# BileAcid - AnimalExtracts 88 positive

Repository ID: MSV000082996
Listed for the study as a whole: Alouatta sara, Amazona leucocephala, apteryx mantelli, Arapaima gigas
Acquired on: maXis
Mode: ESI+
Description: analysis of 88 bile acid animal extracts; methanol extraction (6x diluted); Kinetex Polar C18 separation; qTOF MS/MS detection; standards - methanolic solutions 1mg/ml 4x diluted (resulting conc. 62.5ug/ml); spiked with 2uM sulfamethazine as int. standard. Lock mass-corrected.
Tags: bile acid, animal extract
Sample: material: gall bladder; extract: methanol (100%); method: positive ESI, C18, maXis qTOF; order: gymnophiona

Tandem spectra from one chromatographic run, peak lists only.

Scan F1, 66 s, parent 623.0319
{[287.9468,4],[289.9427,5],[331.9541,11],[333.9499,4],[351.9608,7],[353.9548,4],[373.9624,5],[393.9702,21],[413.9767,13],[415.9725,14],[455.9875,17],[457.9856,6],[475.9940,20],[477.9883,37],[540.0063,93],[541.0109,11],[558.0165,32],[559.0179,4],[623.0316,100]}

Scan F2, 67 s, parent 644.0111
{[204.9686,5],[246.9827,4],[331.9685,6],[374.0295,5],[435.9950,5],[509.0945,4],[519.0220,5],[542.0015,6],[583.0160,5],[602.0275,33],[622.0206,5],[639.9691,6],[644.0145,100]}

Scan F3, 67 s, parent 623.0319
{[269.9372,4],[289.9448,6],[331.9543,11],[333.9475,5],[351.9595,6],[353.9565,4],[373.9640,4],[393.9702,18],[413.9757,12],[415.9716,14],[455.9868,18],[457.9831,5],[475.9943,21],[477.9893,35],[540.0068,99],[541.0106,11],[558.0164,33],[623.0322,100]}

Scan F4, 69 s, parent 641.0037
{[300.9857,9],[541.9912,8],[582.0223,9],[602.0236,100],[603.0311,24],[604.9962,8],[622.0411,16],[637.9845,8],[641.0032,20]}

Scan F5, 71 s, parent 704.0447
{[168.0326,5],[582.0055,4],[602.0179,20],[603.0308,4],[644.0108,100],[645.0102,15],[685.9673,5]}

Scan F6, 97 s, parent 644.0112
{[272.0039,6],[348.9540,6],[455.8752,5],[517.9960,7],[562.0131,6],[582.0065,8],[602.0358,26],[603.0341,6],[619.9541,5],[644.0118,100]}

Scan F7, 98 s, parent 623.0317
{[287.9462,5],[289.9429,5],[331.9531,9],[351.9598,7],[353.9539,5],[393.9708,21],[413.9775,13],[415.9713,13],[455.9855,18],[457.9854,5],[475.9930,21],[477.9892,37],[478.9902,5],[540.0063,98],[541.0067,11],[558.0165,28],[623.0325,100]}

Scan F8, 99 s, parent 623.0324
{[289.9436,5],[331.9535,10],[351.9590,6],[353.9551,4],[393.9712,18],[413.9771,12],[415.9728,11],[455.9873,16],[457.9823,6],[475.9931,19],[477.9885,37],[478.9872,4],[540.0058,91],[541.0081,10],[558.0168,29],[623.0320,100]}

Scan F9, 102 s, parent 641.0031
{[262.8741,7],[393.9743,6],[602.0210,100],[603.0279,8]}

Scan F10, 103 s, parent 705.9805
{[447.9245,5],[490.8956,5],[582.0126,9],[602.0320,15],[623.0323,5],[644.0083,100],[645.0078,14],[705.9727,23]}

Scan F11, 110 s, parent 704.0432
{[602.0217,12],[644.0145,100],[645.0261,7],[685.9915,6]}

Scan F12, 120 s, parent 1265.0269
{[622.0408,12],[644.0109,100],[645.0121,18],[646.0167,4],[1184.1243,4]}

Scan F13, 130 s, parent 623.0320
{[269.9365,4],[287.9484,4],[289.9443,6],[290.9282,4],[331.9525,9],[351.9601,8],[353.9557,4],[393.9706,22],[395.9617,4],[413.9778,12],[415.9715,12],[455.9877,19],[457.9838,6],[475.9939,21],[477.9906,37],[478.9942,5],[540.0063,93],[541.0093,11],[558.0172,30],[559.0182,4],[623.0322,100]}

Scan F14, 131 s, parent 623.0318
{[287.9486,4],[289.9452,7],[331.9539,11],[333.9492,4],[351.9613,7],[353.9554,5],[373.9655,5],[393.9710,21],[413.9787,14],[415.9744,13],[455.9884,21],[457.9845,6],[475.9927,20],[477.9890,36],[478.9883,5],[540.0064,100],[541.0074,13],[558.0164,33],[623.0320,100]}

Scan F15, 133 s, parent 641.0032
{[518.0003,8],[582.0194,7],[602.0219,100],[603.0275,22],[641.0057,8]}

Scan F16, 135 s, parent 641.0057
{[602.0211,100],[603.0264,19]}

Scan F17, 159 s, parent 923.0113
{[301.0733,100],[301.1422,3],[302.0773,18],[303.0704,8],[622.0216,2],[644.0110,4],[923.0145,61]}

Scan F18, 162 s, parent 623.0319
{[287.9469,5],[289.9447,6],[329.9559,4],[331.9548,10],[351.9609,8],[353.9540,4],[373.9673,5],[393.9707,20],[413.9767,14],[415.9731,12],[455.9882,17],[457.9840,6],[475.9939,21],[477.9899,38],[478.9907,4],[540.0064,97],[541.0103,10],[558.0162,33],[559.0186,4],[623.0320,100]}

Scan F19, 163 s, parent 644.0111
{[293.9340,7],[393.9744,6],[455.9749,7],[520.8062,7],[539.0328,6],[582.0146,6],[602.0147,31],[604.0489,5],[622.0241,7],[644.0153,100]}

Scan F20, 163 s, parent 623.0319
{[245.9385,4],[289.9424,6],[329.9563,4],[331.9528,10],[333.9495,4],[351.9590,7],[353.9551,4],[373.9633,4],[391.9761,4],[393.9699,20],[395.9684,4],[413.9769,12],[415.9735,13],[455.9884,17],[457.9817,5],[475.9938,20],[477.9889,39],[478.9866,5],[540.0068,96],[541.0090,12],[558.0178,31],[623.0324,100]}

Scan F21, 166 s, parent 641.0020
{[345.1919,10],[518.0151,13],[540.0104,14],[602.0222,100],[603.0335,18]}

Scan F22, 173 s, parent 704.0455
{[133.9807,6],[280.0413,5],[519.9988,5],[558.0440,6],[602.0221,26],[622.0369,7],[644.0129,100],[645.0153,27],[646.0236,8]}

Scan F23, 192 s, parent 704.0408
{[286.1024,5],[540.0121,5],[582.0203,6],[602.0333,13],[622.0294,6],[644.0088,100],[645.0100,10],[685.9709,9]}

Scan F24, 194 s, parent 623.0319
{[269.9359,4],[287.9496,4],[289.9431,6],[290.9276,4],[331.9539,11],[333.9494,5],[351.9590,9],[353.9554,5],[393.9706,21],[395.9677,4],[413.9777,13],[415.9723,12],[455.9883,19],[457.9834,6],[475.9922,21],[477.9889,36],[478.9868,4],[540.0057,100],[541.0096,12],[558.0173,33],[559.0204,4],[623.0313,94]}

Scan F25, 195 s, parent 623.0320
{[287.9487,4],[289.9443,6],[290.9289,4],[291.9370,4],[331.9527,10],[351.9612,7],[353.9559,4],[373.9632,4],[393.9706,18],[413.9770,11],[415.9719,13],[455.9867,18],[457.9824,6],[475.9929,20],[477.9893,36],[478.9822,4],[540.0060,100],[541.0091,10],[558.0151,31],[623.0319,100]}

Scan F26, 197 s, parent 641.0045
{[310.1813,11],[317.9867,10],[602.0174,100],[603.0241,28],[604.0412,15],[641.0139,30]}

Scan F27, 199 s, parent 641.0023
{[247.9302,10],[518.0238,8],[540.0071,18],[582.0182,12],[602.0225,100],[603.0464,13],[640.9968,15]}

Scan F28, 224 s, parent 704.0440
{[104.1025,5],[250.9458,5],[276.9723,5],[602.0283,12],[622.0293,5],[644.0176,100],[645.0146,19]}

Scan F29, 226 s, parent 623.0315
{[269.9366,4],[289.9445,7],[291.9386,4],[331.9541,11],[351.9608,7],[393.9706,20],[413.9761,13],[415.9742,11],[455.9876,17],[457.9859,6],[475.9931,20],[477.9897,33],[478.9886,4],[540.0057,94],[541.0087,10],[558.0161,27],[559.0170,4],[623.0330,100]}

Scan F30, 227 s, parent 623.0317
{[289.9429,6],[331.9543,11],[351.9604,8],[373.9630,4],[393.9705,20],[413.9763,12],[415.9736,13],[455.9879,20],[457.9854,6],[475.9934,21],[477.9890,40],[540.0062,99],[541.0075,12],[558.0165,31],[623.0323,100]}

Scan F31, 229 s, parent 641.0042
{[155.0123,11],[312.1938,10],[495.7997,9],[542.2567,10],[582.0350,11],[602.0214,100],[603.0192,28],[641.0099,24]}

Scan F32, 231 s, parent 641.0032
{[181.0891,15],[409.2500,13],[528.2282,13],[540.0021,19],[602.0283,100],[603.0223,28],[603.0720,16],[604.0184,16],[622.0213,16]}

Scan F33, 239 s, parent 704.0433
{[112.0759,6],[402.8515,6],[558.2448,5],[570.2327,9],[602.0202,9],[644.0103,100],[645.0156,25],[665.9763,6]}

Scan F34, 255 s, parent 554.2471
{[148.0092,7],[150.0048,3],[184.0718,5],[185.0766,3],[395.2621,6],[410.3332,4],[475.3325,6],[484.2526,4],[517.1852,3],[518.2166,4],[519.2242,3],[536.2286,16],[536.3503,4],[537.2399,5],[538.2775,8],[554.2462,100]}

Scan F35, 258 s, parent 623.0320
{[289.9437,6],[329.9572,5],[331.9533,13],[333.9485,4],[351.9598,10],[353.9545,5],[373.9643,4],[393.9702,17],[395.9695,4],[413.9769,14],[415.9735,13],[455.9860,18],[457.9836,7],[475.9937,26],[477.9891,38],[540.0059,100],[541.0085,14],[558.0165,35],[559.0203,4],[623.0324,99]}

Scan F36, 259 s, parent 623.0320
{[269.9370,5],[287.9464,4],[289.9432,6],[290.9264,4],[329.9567,5],[331.9526,11],[351.9593,8],[353.9547,6],[393.9691,23],[395.9663,4],[413.9759,14],[415.9735,15],[455.9872,20],[457.9838,6],[475.9932,23],[477.9891,38],[478.9893,6],[540.0058,96],[541.0089,11],[558.0157,34],[559.0223,5],[623.0312,100]}

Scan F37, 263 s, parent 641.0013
{[100.9498,11],[220.9355,13],[270.0052,13],[297.0705,11],[542.2482,11],[554.2208,12],[582.0137,15],[591.2687,11],[602.0223,100],[603.0252,21],[640.9971,18]}

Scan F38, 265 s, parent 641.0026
{[361.9888,8],[478.0009,9],[540.0001,9],[542.0073,7],[559.2220,7],[602.0168,100],[603.0376,21],[640.9965,10]}

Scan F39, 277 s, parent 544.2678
{[102.0923,2],[149.1310,2],[150.9866,2],[161.1376,2],[170.1141,2],[191.0118,2],[196.0518,2],[425.1763,2],[439.2379,2],[527.2640,3],[538.2461,2],[542.2529,14],[544.2691,100]}

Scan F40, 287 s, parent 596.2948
{[259.0026,5],[304.1797,5],[499.7701,6],[534.2354,13],[561.2674,6],[578.2836,19],[596.2949,100]}

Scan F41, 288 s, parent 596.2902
{[443.2943,4],[503.6926,4],[543.2631,6],[578.2769,12],[596.2950,100]}

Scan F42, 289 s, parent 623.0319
{[289.9434,6],[291.9393,5],[329.9572,4],[331.9540,11],[333.9491,4],[349.9635,4],[351.9615,8],[353.9549,6],[373.9661,4],[391.9725,4],[393.9705,22],[395.9661,4],[413.9771,14],[415.9723,12],[455.9876,21],[457.9838,6],[475.9941,21],[477.9899,36],[478.9880,4],[540.0062,97],[541.0104,13],[558.0168,32],[559.0228,4],[623.0316,100]}

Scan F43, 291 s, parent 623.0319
{[269.9376,4],[287.9486,4],[289.9446,6],[290.9276,4],[291.9389,4],[331.9530,10],[351.9614,8],[353.9565,5],[373.9632,4],[393.9696,20],[413.9775,17],[415.9730,12],[455.9881,21],[457.9850,6],[475.9942,23],[477.9900,35],[478.9933,4],[540.0076,97],[541.0107,11],[558.0175,30],[623.0331,100]}

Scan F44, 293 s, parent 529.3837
{[123.1180,29],[124.1218,7],[139.1095,4],[140.1429,79],[141.1442,4],[156.1429,9],[184.0781,3],[184.1277,3],[199.1547,12],[200.1634,5],[212.1619,14],[226.1813,4],[254.2151,7],[282.8281,3],[292.0656,4],[307.0801,3],[316.2011,4],[342.2620,65],[343.2625,13],[344.2803,4],[369.0294,3],[405.1192,3],[431.2785,4],[464.3747,4],[482.3806,61],[483.3870,17],[484.3653,15],[529.3837,100]}

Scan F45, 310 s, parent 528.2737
{[300.0248,1],[341.2963,1],[466.2925,2],[518.2068,1],[520.2161,5],[521.2039,2],[528.2734,100]}

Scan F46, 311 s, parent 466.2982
{[107.0878,16],[121.1016,14],[126.0218,100],[133.1006,17],[135.1168,35],[147.1156,24],[149.1338,30],[159.1161,24],[161.1312,16],[163.1488,24],[173.1324,15],[175.1526,14],[177.1287,28],[177.1631,15],[187.1456,15],[189.1634,28],[201.1627,22],[203.1796,19],[208.0643,27],[215.1826,16],[217.1954,25],[227.1794,15],[241.1951,17],[323.2737,53],[324.2781,14],[341.2826,68],[342.2874,13],[466.3013,57]}

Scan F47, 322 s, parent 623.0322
{[287.9490,4],[289.9410,6],[290.9272,5],[329.9570,4],[331.9538,10],[333.9488,4],[351.9600,7],[353.9542,4],[391.9734,4],[393.9694,20],[413.9765,15],[415.9724,16],[455.9884,20],[457.9807,7],[475.9941,22],[477.9893,36],[478.9899,4],[540.0054,100],[541.0084,12],[558.0168,33],[559.0212,5],[623.0320,100]}

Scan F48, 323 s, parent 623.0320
{[287.9471,4],[289.9441,7],[331.9547,12],[333.9507,4],[351.9605,9],[353.9580,5],[373.9634,4],[393.9697,24],[395.9652,4],[413.9772,15],[415.9720,12],[455.9869,18],[457.9848,8],[475.9929,24],[477.9881,38],[478.9879,5],[540.0056,100],[541.0085,9],[558.0175,31],[559.0195,4],[623.0312,94]}

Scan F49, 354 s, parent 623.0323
{[125.9917,4],[269.9372,4],[289.9421,9],[291.9394,4],[311.9492,3],[329.9616,3],[331.9526,10],[351.9599,9],[353.9546,4],[373.9618,4],[393.9706,22],[395.9663,4],[413.9757,15],[415.9728,12],[455.9873,17],[457.9837,6],[475.9946,23],[477.9890,33],[478.9893,5],[540.0078,100],[541.0089,11],[558.0170,31],[559.0179,4],[623.0336,90]}

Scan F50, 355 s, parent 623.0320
{[289.9421,5],[290.9269,5],[291.9389,4],[329.9572,5],[331.9538,12],[333.9514,4],[351.9590,9],[353.9572,6],[373.9659,4],[391.9758,3],[393.9713,23],[395.9664,5],[411.9833,4],[413.9768,14],[415.9733,13],[455.9870,18],[457.9823,7],[475.9937,21],[477.9894,39],[478.9891,4],[540.0059,100],[541.0117,10],[558.0178,30],[559.0196,4],[623.0323,99]}

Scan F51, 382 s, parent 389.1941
{[133.9700,5],[149.0453,4],[161.1313,4],[167.0563,11],[184.1974,4],[207.0266,6],[223.0653,23],[224.0666,4],[225.0428,71],[226.0414,13],[227.0268,11],[266.9960,4],[281.0534,7],[285.0017,5],[289.1066,8],[299.0613,39],[300.0632,6],[301.0633,8],[303.0197,5],[389.1929,100]}
